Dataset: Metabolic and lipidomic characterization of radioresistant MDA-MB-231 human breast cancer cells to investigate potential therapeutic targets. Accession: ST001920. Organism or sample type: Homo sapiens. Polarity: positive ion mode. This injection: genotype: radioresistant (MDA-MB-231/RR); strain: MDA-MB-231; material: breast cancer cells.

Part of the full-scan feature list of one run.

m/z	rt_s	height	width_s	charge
733.5	13	3.0e4	5	-
820.0	13	3.0e4	3	-
504.7	13	2.1e4	3	-
532.1	13	3.4e4	7	-
774.8	13	3.2e4	9	-
785.2	13	3.1e4	5	-
816.3	13	2.7e4	11	-
832.1	13	2.6e4	6	-
799.6	13	2.4e4	4	-
985.5	13	2.2e4	2	-
625.2	13	2.2e4	8	-
607.7	13	2.1e4	11	-
1169.3	13	2.0e4	5	-
622.7	13	1.9e4	4	-
685.0	13	1.8e4	6	-
735.5	13	2.1e4	5	-
640.1	13	1.9e4	5	-
812.2	13	1.9e4	16	-
606.9	13	1.9e4	10	-
640.7	13	1.7e4	7	-
624.1	13	1.7e4	9	-
590.8	13	2.0e4	6	-
794.6	13	2.0e4	7	-
795.1	13	1.9e4	7	-
639.1	13	1.8e4	4	-
640.8	13	1.7e4	5	-
691.1	13	1.7e4	2	-
832.1	13	2.2e4	5	-
810.7	13	2.0e4	4	-
629.1	13	1.8e4	8	-
684.3	13	1.9e4	1	-
780.4	13	1.9e4	0	-
1036.8	13	1.8e4	2	-
734.6	13	3.2e4	7	-
822.9	13	2.5e4	4	-
1038.1	13	2.2e4	9	-
748.5	13	2.1e4	6	-
784.1	13	1.8e4	4	-
842.8	13	1.7e4	2	-
1042.7	13	1.9e4	4	-
680.0	13	1.8e4	3	-
777.1	13	1.8e4	3	-
685.9	13	1.7e4	12	-
508.7	14	2.8e4	6	-
719.5	14	2.7e4	4	-
609.5	14	2.3e4	7	-
564.0	14	1.8e4	5	-
782.5	14	3.0e4	5	1
1036.1	14	2.4e4	14	-
684.1	14	2.3e4	7	-
775.4	14	2.3e4	11	-
1008.6	14	2.1e4	5	-
676.3	14	2.1e4	3	-
987.6	14	2.0e4	2	-
829.0	14	1.9e4	3	1
806.2	14	1.8e4	7	-
584.8	14	2.1e4	5	-
806.5	14	2.0e4	4	1
624.4	14	2.0e4	4	-
688.0	14	2.0e4	2	-
811.3	14	1.8e4	7	-
533.2	14	1.7e4	10	-
818.3	14	3.3e4	4	-
576.0	14	2.3e4	6	-
828.3	14	1.8e4	3	-
824.3	14	1.7e4	8	-
592.9	14	3.0e4	12	-
759.6	14	2.7e4	13	-
762.8	14	2.4e4	2	1
576.4	14	2.4e4	11	-
747.4	14	2.0e4	8	-
626.5	14	1.9e4	5	-
596.1	14	1.8e4	4	-
766.4	14	1.8e4	4	-
1041.7	14	1.8e4	10	-
770.4	14	1.7e4	1	-
762.5	14	3.1e4	5	-
720.0	14	2.8e4	2	-
759.7	14	2.5e4	2	-
607.3	14	2.1e4	6	-
1033.2	14	1.9e4	2	-
1058.7	14	1.7e4	1	1
1009.0	14	2.8e4	4	-
799.2	14	2.5e4	4	-
832.7	14	2.4e4	5	1
718.5	14	2.1e4	7	-
607.9	14	2.1e4	7	-
744.5	14	2.1e4	12	-
615.0	14	1.9e4	3	-
811.2	14	1.8e4	10	-
622.8	14	1.8e4	2	-
564.3	14	1.8e4	5	-
827.8	14	1.7e4	6	-
823.2	14	2.7e4	6	1
808.7	14	2.6e4	2	-
1037.6	14	2.4e4	7	-
703.5	14	2.3e4	4	-
985.4	15	2.8e4	3	1
797.8	15	2.3e4	3	-
783.5	15	2.2e4	4	-
